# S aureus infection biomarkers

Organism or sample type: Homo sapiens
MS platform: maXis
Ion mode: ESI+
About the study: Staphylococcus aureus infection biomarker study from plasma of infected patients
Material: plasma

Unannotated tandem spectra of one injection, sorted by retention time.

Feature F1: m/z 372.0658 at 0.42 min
196.034[1.000] | 221.003[0.118] | 197.038[0.103] | 372.064[0.076] | 116.993[0.026] | 104.993[0.021] | 174.050[0.016] | 135.003[0.015] | 191.044[0.015] | 160.982[0.014] | 162.997[0.013] | 132.985[0.013] | 178.023[0.012] | 148.983[0.012]

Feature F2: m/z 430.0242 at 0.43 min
196.033[1.000] | 372.064[0.454] | 221.003[0.250] | 116.991[0.062] | 197.037[0.053] | 373.067[0.044] | 191.040[0.033] | 104.990[0.033] | 162.996[0.021] | 160.979[0.016] | 132.987[0.016] | 159.005[0.016] | 152.070[0.014] | 354.055[0.012]

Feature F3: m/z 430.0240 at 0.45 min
196.035[1.000] | 372.066[0.553] | 221.003[0.350] | 197.037[0.104] | 373.069[0.065] | 104.990[0.045] | 116.992[0.041] | 162.999[0.030] | 159.002[0.023] | 135.000[0.020] | 160.981[0.019] | 144.984[0.019] | 174.052[0.019] | 210.052[0.019]

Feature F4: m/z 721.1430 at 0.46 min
372.065[1.000] | 373.069[0.138] | 196.034[0.136] | 221.002[0.093] | 721.141[0.048] | 374.069[0.031] | 430.026[0.020] | 210.046[0.017] | 116.993[0.012]

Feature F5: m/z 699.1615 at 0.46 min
372.065[1.000] | 196.034[0.214] | 221.001[0.168] | 373.068[0.165] | 374.073[0.033] | 350.082[0.029] | 174.050[0.027] | 197.034[0.017] | 116.992[0.016] | 388.036[0.016] | 222.008[0.013] | 210.051[0.012] | 275.992[0.011]

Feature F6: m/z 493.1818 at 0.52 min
120.080[1.000] | 166.088[0.354] | 152.070[0.196] | 196.034[0.133] | 131.049[0.129] | 121.083[0.122] | 315.034[0.079] | 210.048[0.073] | 149.063[0.062] | 228.005[0.058] | 211.052[0.050] | 166.050[0.049] | 264.081[0.047] | 256.824[0.038]

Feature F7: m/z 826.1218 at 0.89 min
622.028[1.000] | 188.070[0.435] | 623.032[0.141] | 205.097[0.086] | 189.072[0.055] | 144.081[0.032] | 624.030[0.022] | 159.090[0.020] | 644.004[0.020] | 146.058[0.019] | 206.097[0.017] | 132.082[0.016] | 621.907[0.016] | 540.004[0.016]

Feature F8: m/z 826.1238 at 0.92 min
622.031[1.000] | 188.069[0.331] | 623.034[0.195] | 644.014[0.133] | 203.053[0.083] | 146.059[0.046] | 205.096[0.044] | 540.015[0.037] | 643.960[0.036] | 624.057[0.033] | 206.102[0.030] | 189.073[0.029] | 621.899[0.029]

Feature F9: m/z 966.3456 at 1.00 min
966.344[1.000] | 470.148[0.090] | 870.316[0.069] | 605.198[0.052]

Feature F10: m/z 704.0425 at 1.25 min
644.008[1.000] | 643.938[0.155] | 602.026[0.105] | 645.014[0.079] | 401.986[0.055]

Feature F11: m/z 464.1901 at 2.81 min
199.074[1.000] | 213.089[0.761] | 200.080[0.162] | 181.061[0.138] | 214.097[0.105] | 176.081[0.060] | 153.068[0.051] | 388.159[0.031] | 268.013[0.028] | 212.071[0.024] | 152.054[0.023] | 357.201[0.023]

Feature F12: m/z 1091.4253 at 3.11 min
740.280[1.000] | 741.281[0.585] | 611.244[0.444] | 244.095[0.392] | 497.198[0.390] | 382.173[0.367] | 869.336[0.331] | 373.137[0.298] | 595.225[0.264] | 852.291[0.255] | 230.079[0.208] | 240.135[0.207] | 566.215[0.198] | 480.177[0.195]

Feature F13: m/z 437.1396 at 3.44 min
182.092[1.000] | 259.094[0.873] | 242.113[0.820] | 260.097[0.188] | 154.061[0.135] | 171.076[0.089] | 183.094[0.084] | 243.115[0.075] | 321.100[0.069] | 435.129[0.053] | 210.088[0.053] | 214.081[0.052] | 251.096[0.051] | 170.045[0.050]

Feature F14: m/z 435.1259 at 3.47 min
259.094[1.000] | 182.092[0.196] | 435.121[0.173] | 260.097[0.131] | 242.116[0.113] | 154.062[0.065] | 145.103[0.044] | 191.099[0.038] | 192.112[0.038] | 117.069[0.036] | 156.030[0.031] | 321.109[0.030] | 297.091[0.029] | 417.128[0.027]

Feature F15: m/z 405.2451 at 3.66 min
405.244[1.000] | 251.081[0.366] | 403.208[0.209] | 277.093[0.165] | 207.054[0.156] | 259.084[0.111] | 233.071[0.103] | 177.108[0.095] | 303.118[0.079] | 321.122[0.060] | 129.028[0.055] | 137.009[0.054] | 233.038[0.053] | 381.196[0.052]

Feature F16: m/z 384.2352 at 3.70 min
159.118[1.000] | 117.068[0.258] | 160.120[0.221] | 131.086[0.080] | 176.077[0.068] | 187.060[0.057] | 331.211[0.056] | 172.069[0.055]

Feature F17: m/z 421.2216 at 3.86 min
421.224[1.000] | 419.259[0.167] | 149.010[0.057] | 291.087[0.053] | 318.011[0.038] | 114.071[0.033] | 309.091[0.033] | 193.974[0.030] | 310.952[0.029] | 247.132[0.026]

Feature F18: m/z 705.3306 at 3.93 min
465.194[1.000] | 483.204[0.713] | 297.099[0.378] | 466.197[0.257] | 484.207[0.191] | 279.090[0.071] | 447.184[0.064] | 298.104[0.057] | 467.199[0.044] | 261.079[0.044] | 485.209[0.037] | 251.095[0.036] | 257.068[0.026] | 209.047[0.023]

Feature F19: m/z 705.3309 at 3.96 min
465.194[1.000] | 483.205[0.643] | 297.097[0.624] | 466.200[0.308] | 447.185[0.130] | 484.210[0.123] | 644.007[0.111] | 257.074[0.103] | 279.089[0.102] | 267.092[0.076] | 645.017[0.073] | 251.095[0.070] | 485.207[0.066] | 447.139[0.054]

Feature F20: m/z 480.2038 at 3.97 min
135.080[1.000] | 209.116[0.955] | 173.095[0.244] | 136.083[0.158] | 191.106[0.128] | 210.118[0.127] | 177.089[0.095] | 207.086[0.085] | 223.077[0.081] | 251.133[0.079] | 133.062[0.063] | 251.111[0.056] | 297.095[0.054] | 193.084[0.046]

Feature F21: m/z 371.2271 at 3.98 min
176.081[1.000] | 148.050[0.616] | 148.086[0.140] | 292.916[0.067] | 247.934[0.060] | 176.963[0.058] | 177.087[0.056] | 265.940[0.047] | 105.045[0.046] | 209.082[0.043] | 219.045[0.039] | 313.942[0.038]

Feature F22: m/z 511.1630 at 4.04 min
293.068[1.000] | 275.058[0.252] | 311.079[0.234] | 294.072[0.125] | 193.052[0.088] | 211.063[0.079] | 267.089[0.039] | 509.275[0.036] | 312.083[0.034] | 175.042[0.031] | 276.060[0.026] | 316.084[0.021] | 265.073[0.017] | 295.072[0.017]

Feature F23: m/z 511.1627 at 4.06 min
293.068[1.000] | 311.079[0.265] | 275.058[0.216] | 294.073[0.125] | 211.064[0.104] | 193.053[0.095] | 267.091[0.043] | 312.082[0.035] | 276.063[0.032] | 265.075[0.030] | 175.042[0.029] | 316.087[0.022] | 295.072[0.022] | 249.079[0.021]

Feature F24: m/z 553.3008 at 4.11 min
553.302[1.000] | 551.334[0.400] | 167.026[0.241] | 293.068[0.108] | 156.021[0.103] | 112.022[0.081] | 244.064[0.076] | 125.000[0.060] | 181.015[0.060] | 211.026[0.058] | 311.077[0.054] | 142.000[0.047] | 265.067[0.047] | 139.028[0.045]

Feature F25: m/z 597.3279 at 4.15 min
597.327[1.000] | 595.375[0.012] | 207.103[0.005]

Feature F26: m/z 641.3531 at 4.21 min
641.354[1.000] | 602.024[0.006]

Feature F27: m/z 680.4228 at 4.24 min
207.105[1.000] | 133.087[0.840] | 251.130[0.517] | 147.048[0.507] | 163.079[0.461] | 177.108[0.328] | 145.069[0.302] | 189.092[0.289] | 233.118[0.270] | 119.052[0.234] | 159.101[0.205] | 208.106[0.202] | 89.059[0.196] | 115.074[0.157]

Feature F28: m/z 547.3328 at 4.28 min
197.080[1.000] | 161.131[0.450] | 375.178[0.133] | 415.139[0.131] | 162.133[0.100] | 198.084[0.090] | 169.090[0.068] | 141.014[0.065] | 154.057[0.061] | 177.109[0.055] | 133.080[0.053] | 185.084[0.051] | 250.083[0.043] | 101.022[0.039]

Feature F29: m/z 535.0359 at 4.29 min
302.988[1.000] | 348.974[0.410] | 188.073[0.296] | 303.989[0.167] | 319.989[0.142] | 301.979[0.125] | 293.959[0.103] | 349.978[0.087] | 535.033[0.085] | 278.986[0.072] | 311.967[0.068] | 144.085[0.061] | 277.978[0.057] | 347.972[0.055]

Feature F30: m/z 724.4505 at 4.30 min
133.086[1.000] | 163.077[0.784] | 147.047[0.743] | 207.104[0.733] | 251.130[0.584] | 189.093[0.572] | 177.111[0.551] | 119.053[0.470] | 145.068[0.335] | 159.101[0.300] | 115.076[0.291] | 208.105[0.260] | 724.445[0.236] | 175.101[0.218]

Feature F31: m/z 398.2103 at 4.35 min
159.116[1.000] | 251.080[0.834] | 277.097[0.706] | 233.065[0.658] | 133.083[0.551] | 89.059[0.533] | 207.057[0.515] | 145.015[0.412] | 355.179[0.390] | 147.092[0.375] | 145.101[0.360] | 395.723[0.327] | 278.101[0.298] | 168.032[0.294]

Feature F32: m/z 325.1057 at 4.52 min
251.067[1.000] | 121.026[0.243] | 183.079[0.207] | 191.031[0.196] | 117.071[0.186] | 223.073[0.143] | 155.084[0.135] | 163.042[0.119] | 187.035[0.118] | 179.082[0.114] | 265.086[0.098] | 252.072[0.097] | 289.088[0.094] | 175.034[0.086]

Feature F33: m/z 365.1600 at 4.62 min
161.133[1.000] | 119.084[0.247] | 162.134[0.174] | 159.114[0.107] | 271.084[0.083] | 99.004[0.056] | 105.070[0.036] | 117.066[0.036] | 229.077[0.034] | 91.052[0.034] | 160.120[0.032] | 146.062[0.028]

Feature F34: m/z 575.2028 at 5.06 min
333.108[1.000] | 334.113[0.220] | 167.084[0.114] | 185.022[0.017] | 367.093[0.016] | 335.111[0.012] | 168.089[0.010]

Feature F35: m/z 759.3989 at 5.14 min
759.399[1.000] | 184.072[0.124] | 235.105[0.051] | 120.079[0.028] | 159.095[0.027] | 110.073[0.025] | 227.099[0.024] | 84.082[0.024] | 130.064[0.023] | 207.117[0.022] | 167.051[0.020] | 310.184[0.019] | 138.090[0.019] | 295.150[0.019]

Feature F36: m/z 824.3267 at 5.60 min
207.111[1.000] | 120.080[0.508] | 235.107[0.291] | 159.092[0.269] | 129.105[0.218] | 155.079[0.134] | 187.071[0.090] | 244.129[0.087] | 208.117[0.084] | 227.103[0.083] | 235.080[0.077] | 187.111[0.066] | 103.052[0.065] | 162.096[0.062]

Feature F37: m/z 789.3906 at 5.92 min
184.072[1.000] | 789.391[0.758] | 437.192[0.161] | 104.105[0.110] | 185.073[0.104] | 438.203[0.073] | 159.093[0.073] | 120.082[0.053] | 226.113[0.048] | 109.106[0.040] | 373.205[0.040]

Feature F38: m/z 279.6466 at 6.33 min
184.072[1.000] | 216.977[0.491] | 104.108[0.429] | 190.962[0.359] | 112.991[0.201] | 124.998[0.196] | 198.967[0.192] | 228.979[0.185] | 154.940[0.145] | 149.011[0.137] | 162.947[0.131] | 172.950[0.125] | 180.958[0.094] | 167.024[0.094]

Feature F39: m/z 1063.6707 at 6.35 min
520.339[1.000] | 544.339[0.958] | 184.073[0.518] | 521.342[0.283] | 104.106[0.269] | 545.342[0.266] | 1063.670[0.148] | 542.322[0.130] | 502.329[0.060] | 483.247[0.059] | 546.344[0.051] | 522.345[0.050] | 526.330[0.048] | 543.324[0.044]

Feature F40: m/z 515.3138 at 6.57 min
459.247[1.000] | 104.107[0.574] | 313.272[0.357] | 146.981[0.193] | 478.328[0.178] | 184.072[0.122] | 216.977[0.088] | 240.099[0.070] | 449.199[0.057] | 478.260[0.050] | 86.097[0.050] | 334.961[0.048] | 460.247[0.045] | 198.967[0.040]

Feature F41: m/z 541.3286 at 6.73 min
485.263[1.000] | 104.106[0.557] | 339.287[0.234] | 146.981[0.189] | 184.072[0.168] | 504.344[0.120] | 475.214[0.081] | 216.977[0.071] | 486.267[0.061] | 339.220[0.049] | 240.099[0.049] | 505.348[0.048] | 86.096[0.033] | 441.237[0.033]

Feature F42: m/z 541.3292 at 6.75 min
485.263[1.000] | 104.107[0.622] | 339.288[0.336] | 184.072[0.252] | 146.981[0.242] | 504.342[0.088] | 486.266[0.087] | 475.212[0.054] | 240.099[0.049] | 86.096[0.044] | 216.973[0.042] | 476.213[0.036] | 340.285[0.034] | 105.108[0.033]

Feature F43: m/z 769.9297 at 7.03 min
184.072[1.000] | 133.087[0.388] | 177.114[0.126] | 207.108[0.114] | 223.060[0.110] | 147.048[0.104] | 119.050[0.103] | 225.047[0.094] | 221.141[0.080] | 185.081[0.077] | 147.100[0.076] | 163.075[0.072] | 251.130[0.065] | 189.093[0.064]

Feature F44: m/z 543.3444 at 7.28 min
487.279[1.000] | 184.072[0.371] | 104.107[0.358] | 341.309[0.215] | 146.981[0.199] | 240.102[0.097] | 86.098[0.081] | 342.311[0.047] | 216.979[0.046] | 488.282[0.045] | 506.292[0.045] | 465.227[0.038] | 308.949[0.035] | 341.246[0.034]

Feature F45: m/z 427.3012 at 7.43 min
427.304[1.000] | 184.046[0.105] | 109.105[0.078] | 337.205[0.072] | 216.986[0.071] | 264.272[0.068] | 131.051[0.064] | 190.958[0.062]

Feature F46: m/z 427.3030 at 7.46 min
427.301[1.000] | 184.075[0.131] | 337.199[0.118] | 163.014[0.076] | 264.264[0.074] | 355.210[0.073] | 216.980[0.065] | 249.082[0.065] | 216.961[0.057] | 183.075[0.053]

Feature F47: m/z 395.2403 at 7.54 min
395.242[1.000] | 303.181[0.220] | 184.074[0.183] | 393.220[0.073] | 335.189[0.047] | 317.181[0.041] | 186.998[0.039] | 285.171[0.037] | 221.159[0.036] | 264.264[0.035] | 169.018[0.035] | 267.155[0.034] | 321.197[0.032] | 339.179[0.031]

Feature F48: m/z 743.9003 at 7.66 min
184.073[1.000] | 133.086[0.222] | 601.519[0.153] | 163.078[0.112] | 207.107[0.112] | 602.527[0.095] | 177.114[0.090] | 147.048[0.066] | 603.533[0.065] | 89.059[0.060] | 178.114[0.045] | 604.538[0.044] | 221.136[0.042] | 119.050[0.038]

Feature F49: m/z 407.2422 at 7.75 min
407.241[1.000] | 184.075[0.635] | 163.014[0.137] | 264.265[0.117] | 125.001[0.112] | 265.278[0.092] | 263.254[0.074] | 191.001[0.073] | 351.178[0.073] | 262.255[0.070] | 277.103[0.050] | 86.099[0.047] | 257.192[0.045] | 265.251[0.044]

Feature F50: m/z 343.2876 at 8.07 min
184.075[1.000] | 264.271[0.399] | 125.002[0.212] | 265.271[0.107] | 104.107[0.037] | 184.036[0.037] | 126.000[0.033] | 185.074[0.031] | 86.096[0.030] | 109.100[0.029] | 97.068[0.023] | 266.289[0.023]

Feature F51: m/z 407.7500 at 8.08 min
184.074[1.000] | 163.016[0.226] | 264.271[0.226] | 125.001[0.196] | 174.991[0.123] | 189.007[0.123] | 185.078[0.103] | 191.003[0.100] | 201.007[0.090] | 185.013[0.089] | 169.019[0.087] | 199.028[0.086] | 334.175[0.077] | 203.018[0.071]

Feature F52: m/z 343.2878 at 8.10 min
184.074[1.000] | 264.270[0.377] | 125.001[0.196] | 185.075[0.131] | 98.981[0.091] | 265.275[0.072] | 87.098[0.050] | 86.088[0.050] | 185.051[0.034] | 266.270[0.029] | 104.104[0.025] | 178.985[0.025] | 110.105[0.024]

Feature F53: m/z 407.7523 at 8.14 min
184.073[1.000] | 163.016[0.315] | 189.009[0.228] | 264.269[0.212] | 125.002[0.166] | 262.253[0.128] | 86.096[0.127] | 174.990[0.096] | 185.011[0.094] | 137.001[0.081] | 335.163[0.078] | 140.983[0.077] | 131.000[0.076] | 181.029[0.068]

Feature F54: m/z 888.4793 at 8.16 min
133.087[1.000] | 177.113[0.784] | 207.107[0.513] | 163.079[0.511] | 184.073[0.323] | 147.047[0.309] | 159.102[0.294] | 355.069[0.262] | 189.094[0.232] | 233.122[0.208] | 251.131[0.200] | 145.067[0.197] | 119.051[0.185] | 221.139[0.173]

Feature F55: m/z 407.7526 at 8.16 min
184.073[1.000] | 163.016[0.318] | 264.269[0.309] | 124.998[0.264] | 189.007[0.246] | 176.986[0.127] | 334.172[0.096] | 262.258[0.094] | 170.998[0.084] | 239.061[0.083] | 199.023[0.079] | 185.017[0.076] | 86.097[0.073] | 174.988[0.070]

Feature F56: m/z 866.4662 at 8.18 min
133.087[1.000] | 177.112[0.469] | 119.053[0.424] | 207.107[0.402] | 251.129[0.398] | 163.080[0.392] | 184.075[0.367] | 147.045[0.344] | 89.059[0.316] | 221.141[0.228] | 189.096[0.211] | 355.073[0.192] | 134.090[0.186] | 283.179[0.152]

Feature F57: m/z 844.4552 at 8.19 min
133.086[1.000] | 184.075[0.650] | 177.114[0.503] | 207.106[0.379] | 119.051[0.285] | 251.131[0.282] | 163.080[0.266] | 147.046[0.244] | 283.171[0.182] | 144.076[0.162] | 159.103[0.151] | 221.137[0.151] | 89.061[0.147] | 355.071[0.146]

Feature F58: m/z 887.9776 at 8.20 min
184.072[1.000] | 133.086[0.313] | 284.002[0.232] | 147.048[0.169] | 207.105[0.167] | 221.141[0.142] | 521.262[0.132] | 145.071[0.124] | 502.335[0.124] | 119.053[0.123] | 284.999[0.116] | 627.534[0.113] | 262.055[0.108] | 251.135[0.098]

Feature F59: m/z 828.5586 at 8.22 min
645.488[1.000] | 146.982[0.551] | 769.482[0.545] | 184.073[0.533] | 646.490[0.444] | 828.556[0.425] | 770.483[0.262] | 623.508[0.213] | 305.982[0.152] | 647.497[0.142] | 771.495[0.098] | 624.514[0.089] | 185.077[0.060] | 513.241[0.048]

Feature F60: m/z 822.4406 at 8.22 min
184.074[1.000] | 133.087[0.191] | 305.982[0.141] | 185.075[0.069] | 177.112[0.065] | 207.106[0.063] | 119.052[0.060] | 146.980[0.054] | 147.047[0.052] | 163.080[0.051] | 251.132[0.047] | 89.060[0.040] | 159.103[0.038] | 115.075[0.037]
